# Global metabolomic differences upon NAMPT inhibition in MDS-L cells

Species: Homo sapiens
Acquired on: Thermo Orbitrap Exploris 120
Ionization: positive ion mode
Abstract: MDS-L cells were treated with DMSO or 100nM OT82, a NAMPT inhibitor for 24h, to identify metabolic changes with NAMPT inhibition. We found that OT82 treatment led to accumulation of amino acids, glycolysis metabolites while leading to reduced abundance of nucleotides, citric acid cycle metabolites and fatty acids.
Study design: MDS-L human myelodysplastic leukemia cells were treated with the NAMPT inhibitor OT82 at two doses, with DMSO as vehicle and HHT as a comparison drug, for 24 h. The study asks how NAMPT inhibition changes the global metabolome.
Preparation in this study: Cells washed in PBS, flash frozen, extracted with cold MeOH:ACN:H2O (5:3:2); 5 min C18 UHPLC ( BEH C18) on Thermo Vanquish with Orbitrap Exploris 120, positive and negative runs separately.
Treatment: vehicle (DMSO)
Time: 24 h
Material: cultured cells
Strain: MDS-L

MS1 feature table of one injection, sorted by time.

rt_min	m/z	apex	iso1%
0.99	183.988	2.7e4	-
1.00	190.988	2.6e5	-
1.00	90.009	1.0e5	-
1.00	101.011	7.4e4	-
1.00	105.520	6.6e4	-
1.00	106.520	5.8e4	-
1.00	155.081	2.5e4	-
1.00	175.942	2.7e5	-
1.00	155.975	3.0e4	-
1.01	120.027	5.0e4	-
1.01	527.834	3.3e4	-
1.01	231.019	2.5e4	-
1.01	114.027	4.1e4	-
1.02	137.988	1.4e5	-
1.02	355.855	4.6e4	-
1.02	226.084	2.8e4	-
1.02	89.002	2.7e4	-
1.02	90.009	1.1e5	-
1.02	194.118	8.2e4	-
1.02	109.022	5.3e4	-
1.02	174.944	4.2e4	-
1.03	243.159	2.6e4	-
1.03	256.938	2.5e4	-
1.03	241.058	2.7e4	-
1.03	196.008	2.5e4	-
1.03	162.058	5.2e4	-
1.03	133.905	4.4e4	-
1.03	171.100	3.4e4	-
1.03	157.085	2.4e4	-
1.04	97.515	2.7e5	-
1.04	101.012	6.8e4	-
1.04	186.076	3.5e4	-
1.04	96.553	3.1e4	-
1.04	210.933	9.4e4	-
1.04	130.905	8.7e4	-
1.04	154.967	6.9e4	-
1.04	319.955	6.0e4	-
1.04	369.352	4.6e4	-
1.04	183.988	2.8e4	-
1.04	185.989	2.6e4	-
1.05	181.026	1.5e5	-
1.05	110.522	8.3e4	-
1.05	218.139	7.9e4	-
1.05	168.066	4.0e4	-
1.06	101.060	4.5e4	-
1.06	153.998	6.4e4	-
1.06	256.904	3.1e4	-
1.06	281.248	2.5e4	-
1.07	119.030	3.2e4	-
1.07	198.053	4.2e4	-
1.07	330.163	9.1e4	-
1.07	232.980	8.2e4	-
1.07	88.503	4.0e4	-
1.08	91.006	2.8e5	-
1.08	110.522	1.0e5	-
1.08	203.008	1.4e5	-
1.08	135.907	4.2e4	-
1.09	120.027	4.1e4	-
1.09	156.066	3.5e4	-
1.09	119.528	1.2e5	-
1.09	112.520	5.6e4	-
1.09	111.969	4.8e4	-
1.10	116.524	3.9e4	-
1.10	183.988	2.6e4	-
1.10	69.994	2.5e4	-
1.10	116.962	8.6e4	-
1.10	160.076	2.6e4	-
1.11	99.013	1.0e5	-
1.11	173.078	4.3e4	-
1.11	221.154	2.6e4	-
1.11	112.520	7.3e4	-
1.12	143.040	9.0e4	-
1.12	183.988	3.2e4	-
1.12	112.039	2.9e4	-
1.12	116.053	3.2e4	-
1.12	131.974	2.1e5	-
1.12	95.044	3.6e4	-
1.13	129.055	6.2e4	-
1.13	101.012	5.9e4	-
1.13	230.918	3.0e4	-
1.13	153.959	2.7e4	-
1.13	88.004	5.9e4	-
1.13	157.013	5.5e4	-
1.14	110.522	1.1e5	-
1.14	120.027	4.2e4	-
1.14	118.528	2.1e5	-
1.14	79.520	2.5e4	-
1.15	157.086	2.6e4	-
1.15	101.012	5.0e4	-
1.16	102.553	4.0e4	-
1.16	176.954	3.1e4	-
1.16	120.024	6.3e4	-
1.16	130.008	8.4e4	-
1.17	145.035	9.9e4	-
1.17	101.011	5.7e4	-
1.17	182.081	2.4e4	-
1.18	99.014	3.0e5	-
1.18	172.996	3.1e4	-
1.18	131.082	2.6e4	-
1.18	183.988	3.2e4	-
